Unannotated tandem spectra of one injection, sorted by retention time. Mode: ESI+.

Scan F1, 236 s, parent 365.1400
#MZ,I
90.9781,92
102.1052,32
109.1023,47
140.0699,213
200.2401,219
206.9310,54
224.9423,55
365.1360,999

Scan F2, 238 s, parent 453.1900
#MZ,I
98.1138,15
103.9516,17
140.0690,37
183.1591,16
250.9427,18
301.1454,76
405.1573,18
413.2657,545
414.2762,30
430.7853,18
453.1877,999

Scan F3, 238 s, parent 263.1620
#MZ,I
84.9607,87
93.0709,64
95.0866,113
107.0865,66
108.0550,65
119.9850,69
120.0830,58
121.1026,137
123.1178,84
135.0047,69
142.8858,61
161.1215,62
205.0867,69
240.9147,90
247.1342,65
263.1657,999

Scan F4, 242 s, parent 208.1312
#MZ,I
84.9602,999
93.0711,15
102.9718,228
105.0709,16
107.0504,29
107.0865,23
120.9826,71
121.1022,35
124.0877,21
125.9863,178
143.9968,465
145.0017,14
148.0884,36
149.0598,252
149.0715,44
149.0974,15
150.0660,169
151.0403,26
162.0094,53
163.1138,34
165.1158,62
166.0992,32
168.0791,56
177.0566,16
184.9692,85
186.9680,50
192.1019,65
203.9414,51

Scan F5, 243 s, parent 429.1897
#MZ,I
81.0345,16
84.0453,15
90.9778,32
105.0711,21
117.0711,18
119.0872,278
133.0648,999
134.0683,125
135.0824,84
158.9658,24
167.0567,19
209.1209,18
225.2351,15
236.0542,17
272.9318,15
279.1255,27
285.9071,16

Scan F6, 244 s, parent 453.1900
#MZ,I
113.0009,23
140.0699,113
143.1077,34
157.0625,27
189.0176,34
269.1771,27
298.2931,30
301.1436,59
332.1360,34
396.4208,37
413.2658,999
414.2776,124
453.1865,680

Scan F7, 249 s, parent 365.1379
#MZ,I
80.9491,45
90.9781,148
115.0768,39
140.0683,610
151.9731,38
157.1245,53
165.0925,41
200.2398,85
206.9308,39
210.0902,41
220.1105,37
224.9422,167
227.7634,35
240.9131,41
365.1364,999

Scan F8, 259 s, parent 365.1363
#MZ,I
80.9490,56
90.9778,100
95.0863,66
105.0347,43
140.0696,65
200.2402,192
206.9313,170
224.9427,191
307.8611,45
365.1359,999

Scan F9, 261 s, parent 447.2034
#MZ,I
83.0506,42
105.0710,16
111.0450,12
119.0873,56
133.0648,999
134.0682,87
151.0775,44
260.9958,11
279.1277,47
337.0226,107
393.0860,176

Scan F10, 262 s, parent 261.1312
#MZ,I
80.9487,37
84.9611,191
90.9781,309
102.9718,29
116.0539,53
120.0819,61
149.0252,189
155.9758,30
163.1133,32
171.9193,36
175.0301,67
179.1201,38
221.1647,34
222.2570,34
237.9114,35
238.9318,95
256.8849,47
256.9430,48
261.1302,999

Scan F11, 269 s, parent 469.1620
#MZ,I
80.9488,969
83.0868,626
108.9044,676
140.0693,999
167.8785,719
379.8059,809
425.6690,906

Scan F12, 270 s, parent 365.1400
#MZ,I
82.9464,42
90.9778,88
120.1256,35
140.0693,47
200.2403,205
205.0996,42
206.9299,102
224.9413,59
307.1632,39
365.1419,999

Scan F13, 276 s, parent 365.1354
#MZ,I
90.9779,65
96.0901,37
109.1034,32
123.8336,40
140.0698,54
182.1196,47
190.8445,51
200.2402,191
213.1700,49
224.9425,72
243.0991,44
321.1704,74
365.1350,999

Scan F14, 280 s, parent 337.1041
#MZ,I
75.0964,8
80.9491,36
81.0709,9
126.0563,9
126.8447,12
130.0668,50
139.1217,8
148.0891,10
149.0708,90
150.0759,15
176.0730,86
177.0759,19
222.0778,10
290.1781,12
296.1496,77
337.1038,999

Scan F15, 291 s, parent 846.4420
#MZ,I
81.0349,10
85.0298,10
91.0547,19
107.0858,49
111.0445,18
119.0857,999
120.0890,88
129.0562,29
133.0665,16
135.0804,293
136.0856,24
147.0652,27
281.1379,51
295.1217,10
415.2110,167
416.2146,54
565.4323,11

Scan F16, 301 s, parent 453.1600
#MZ,I
81.0710,34
89.0606,29
95.0868,47
99.0812,23
101.0604,28
109.1024,24
119.0859,25
133.0874,34
140.0692,34
155.0728,22
169.0428,45
210.1873,42
227.0848,32
301.1460,107
357.3568,25
393.1723,45
413.2659,742
414.2750,52
453.1665,999

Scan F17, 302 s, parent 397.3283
#MZ,I
101.0609,16
119.0872,138
128.0547,52
129.0569,20
133.0650,35
356.9666,23
379.2462,38
379.2696,52
379.3135,999
380.2722,18
380.3163,389
381.3152,52
397.3243,195

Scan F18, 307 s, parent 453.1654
#MZ,I
81.0710,34
83.0867,29
85.1024,28
89.0607,35
95.0867,105
107.0868,27
109.1026,35
123.1192,23
140.0697,46
155.0121,40
201.1555,26
210.1882,123
282.2834,128
301.1461,126
313.2729,586
314.2830,30
317.2095,46
413.2656,999
414.2767,90
453.1658,542

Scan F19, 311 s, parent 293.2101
#MZ,I
79.0557,194
81.0714,356
83.0870,239
90.9783,383
91.0560,168
93.0715,337
95.0508,335
95.0872,453
97.1029,211
99.0821,257
105.0717,191
107.0873,318
109.1030,337
119.0872,234
121.1031,330
125.0981,173
133.1031,238
135.1188,313
147.1188,179
149.0982,173
149.1349,178
151.1141,571
163.1145,194
165.1302,198
179.1459,256
249.2256,166
275.2010,294
277.2212,999

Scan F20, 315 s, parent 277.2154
#MZ,I
79.0548,410
81.0704,982
83.0861,205
91.0547,225
93.0704,888
95.0506,174
95.0860,999
99.0819,262
105.0702,248
107.0870,680
109.1014,446
119.0858,217
121.1013,701
123.1185,195
133.1012,279
135.1168,713
137.1327,154
147.1187,206
149.0232,884
149.1345,353
151.1117,194
161.1324,227
163.1114,128
179.1430,665
219.0568,222
219.1743,407
235.1687,282
259.2097,140

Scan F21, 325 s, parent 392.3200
#MZ,I
89.0611,32
95.0870,33
149.0233,999
150.0266,214
151.0299,21
167.0337,95
168.0390,23
195.1250,24
346.1337,60

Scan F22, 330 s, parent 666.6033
#MZ,I
137.0083,18
153.0032,116
154.0023,10
155.0189,214
156.0188,23
156.9982,17
171.0138,999
172.0136,104
172.9932,17
173.0111,32
389.2892,10
391.3054,146
392.3077,52
393.3054,11
407.3000,29
447.3469,15
539.1580,12
595.2209,15
643.5875,91
644.5894,58
645.5895,15
651.2846,18

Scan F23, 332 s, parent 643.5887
#MZ,I
81.0709,14
83.0868,14
85.1025,54
87.0453,13
89.0602,133
95.0869,37
98.9854,12
133.0860,75
135.1178,13
137.0103,34
153.0054,144
155.0190,206
156.0201,14
157.0002,13
171.0138,999
172.0164,128
173.0126,35
177.1140,29
219.1761,25
255.2354,37
256.2381,16
343.2212,83
344.2312,18
391.3059,138
392.3082,64
407.3055,29
447.3541,16
643.5914,120

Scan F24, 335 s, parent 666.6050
#MZ,I
137.0083,18
153.0033,115
154.0030,14
155.0189,214
156.0186,23
156.9983,18
171.0139,999
172.0136,104
172.9932,14
173.0109,34
389.2894,10
391.3056,185
392.3077,61
393.3054,12
407.3009,34
408.3039,12
447.3454,16
643.5871,125
644.5900,86
645.5905,23

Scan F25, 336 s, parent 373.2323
#MZ,I
81.0711,54
83.0866,37
85.0658,16
89.0041,12
90.9772,580
91.0589,12
93.0711,15
95.0871,51
97.1021,19
99.0453,23
107.0871,13
109.1027,45
111.1182,14
121.1023,19
135.1178,17
137.1338,15
149.1332,15
178.0342,16
180.0536,12
309.2835,16
311.2643,42
327.1913,48
327.2268,999
328.2301,223
329.2435,17
353.9451,11
357.3050,11
373.2376,273

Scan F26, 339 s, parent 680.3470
#MZ,I
83.0488,103
147.1168,157
239.0467,95
337.0233,561
338.0270,121
383.1399,131
393.0859,287
394.0893,91
439.2031,277
469.1166,141
470.1211,78
495.2656,486
496.2690,178
525.1799,510
526.1829,279
527.1852,82
551.3276,219
552.3320,101
581.2426,999
582.2459,678
583.2487,234
607.3912,226
608.3935,104
637.3051,778
638.3083,546
639.3112,160
663.4532,147
664.4561,75

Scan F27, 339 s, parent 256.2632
#MZ,I
81.0704,93
83.0861,116
85.1017,95
88.0762,999
95.0860,107
97.1026,73
100.0761,75
102.0917,609
109.1016,62
116.1072,211
130.1227,89
144.1384,56
144.1747,878
145.1780,121

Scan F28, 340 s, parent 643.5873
#MZ,I
81.0710,21
85.1025,65
87.0452,21
89.0611,119
95.0871,49
97.1023,16
98.9846,113
109.1022,22
119.0871,16
133.0861,90
137.0099,20
153.0054,163
155.0189,205
155.1091,13
157.0001,12
171.0138,999
172.0164,92
172.9970,16
173.0127,20
177.1138,20
205.1090,17
391.3064,160
392.3153,58
407.3093,54
447.3528,34
448.3574,12
459.1236,11
643.5915,116

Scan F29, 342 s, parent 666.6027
#MZ,I
137.0081,20
153.0033,117
154.0024,12
155.0189,216
156.0185,24
156.9982,17
171.0138,999
172.0135,111
172.9932,17
173.0111,33
194.0299,10
391.3054,151
392.3073,59
393.3054,13
407.3006,26
447.3467,14
643.5869,104
644.5896,73
645.5886,17

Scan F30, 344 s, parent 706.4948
#MZ,I
251.0462,11
327.0777,112
328.0804,17
383.1403,270
384.1436,86
439.2030,537
440.2064,167
441.2081,16
495.2653,999
496.2686,366
497.2722,35
551.3278,496
552.3311,212
553.3349,20
607.3907,435
608.3935,211
609.3987,32
663.4532,330
664.4564,185
665.4613,24

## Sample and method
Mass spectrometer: Q Exactive
This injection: run type: blank
Title: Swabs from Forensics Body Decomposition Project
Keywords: Corpse, Swab, Decomposition
